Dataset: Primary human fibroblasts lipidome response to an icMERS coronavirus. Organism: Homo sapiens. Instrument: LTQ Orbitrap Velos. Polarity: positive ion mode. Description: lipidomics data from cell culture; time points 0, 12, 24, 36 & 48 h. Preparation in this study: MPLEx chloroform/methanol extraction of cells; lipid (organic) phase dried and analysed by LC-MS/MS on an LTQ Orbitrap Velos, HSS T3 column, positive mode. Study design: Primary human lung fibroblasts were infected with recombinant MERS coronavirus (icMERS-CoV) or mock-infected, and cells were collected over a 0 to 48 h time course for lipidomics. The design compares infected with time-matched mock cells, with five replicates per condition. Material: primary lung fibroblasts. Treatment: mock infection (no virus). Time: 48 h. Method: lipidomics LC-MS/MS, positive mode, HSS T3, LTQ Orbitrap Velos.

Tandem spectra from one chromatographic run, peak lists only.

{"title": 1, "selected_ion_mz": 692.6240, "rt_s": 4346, "peak_list": [[184.073,1.000],[356.388,0.179],[354.372,0.116],[580.605,0.079],[111.116,0.075],[242.200,0.071],[411.320,0.065],[545.453,0.065],[544.612,0.064],[227.046,0.061],[358.897,0.057],[204.030,0.056],[497.897,0.056],[500.741,0.055],[636.010,0.055],[518.786,0.053],[272.847,0.048],[300.849,0.048]]}

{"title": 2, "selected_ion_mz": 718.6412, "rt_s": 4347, "peak_list": [[340.357,1.000],[184.073,0.502],[577.517,0.055]]}

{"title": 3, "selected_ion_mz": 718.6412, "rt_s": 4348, "peak_list": [[340.402,1.000],[370.406,0.620],[371.381,0.374],[369.418,0.327],[577.602,0.200],[701.770,0.148],[183.995,0.075],[701.066,0.044]]}

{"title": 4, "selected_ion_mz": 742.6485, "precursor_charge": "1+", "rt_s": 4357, "peak_list": [[184.074,1.000],[611.677,0.791],[610.675,0.608],[601.518,0.331],[376.776,0.217],[610.836,0.188],[116.993,0.184],[458.355,0.170],[391.995,0.167]]}

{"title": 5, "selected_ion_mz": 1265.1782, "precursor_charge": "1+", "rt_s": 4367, "peak_list": [[1247.581,1.000],[1248.487,0.638],[1235.140,0.581],[1205.301,0.549],[1229.810,0.501],[1010.818,0.467],[971.313,0.420],[1149.475,0.379],[624.615,0.368],[1135.501,0.351],[870.411,0.308],[901.069,0.294],[638.649,0.280],[1078.327,0.260],[1246.874,0.230],[1152.969,0.227],[520.960,0.218],[1206.430,0.213],[659.583,0.212],[1217.601,0.207],[1174.280,0.202],[1214.223,0.175],[1137.482,0.166],[678.729,0.156],[513.349,0.154],[688.910,0.141],[1230.985,0.141],[400.297,0.138],[413.388,0.137],[1203.357,0.136],[1177.464,0.130],[1102.349,0.127],[640.668,0.125],[745.581,0.122],[1210.408,0.122],[1219.521,0.115]]}

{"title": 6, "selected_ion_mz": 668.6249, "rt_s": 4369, "peak_list": [[370.378,1.000],[371.361,0.693],[369.419,0.336],[651.564,0.200],[650.648,0.144],[372.079,0.049],[610.642,0.041]]}

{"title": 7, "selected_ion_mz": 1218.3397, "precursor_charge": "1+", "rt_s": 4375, "peak_list": [[609.674,1.000],[610.677,0.612],[608.671,0.451],[611.680,0.083]]}

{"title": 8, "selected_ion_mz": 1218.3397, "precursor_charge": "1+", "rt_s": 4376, "peak_list": [[609.840,1.000],[609.090,0.789],[610.657,0.595]]}

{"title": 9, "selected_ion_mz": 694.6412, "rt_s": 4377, "peak_list": [[370.399,1.000],[371.404,0.591],[369.400,0.437],[677.767,0.350],[676.713,0.143],[282.276,0.061],[327.296,0.059]]}

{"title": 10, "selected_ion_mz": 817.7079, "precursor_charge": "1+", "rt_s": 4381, "peak_list": [[183.994,1.000],[799.829,0.261],[184.990,0.208],[185.996,0.075]]}

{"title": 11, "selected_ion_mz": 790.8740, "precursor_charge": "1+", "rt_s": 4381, "peak_list": [[790.874,1.000],[534.598,0.111],[535.601,0.042],[184.074,0.036],[772.864,0.035],[773.869,0.020],[538.593,0.009],[562.630,0.008],[520.582,0.007],[506.567,0.006],[296.331,0.006],[536.605,0.005]]}

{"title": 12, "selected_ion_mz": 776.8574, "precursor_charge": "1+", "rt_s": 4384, "peak_list": [[759.927,1.000],[758.987,0.235],[392.357,0.067]]}
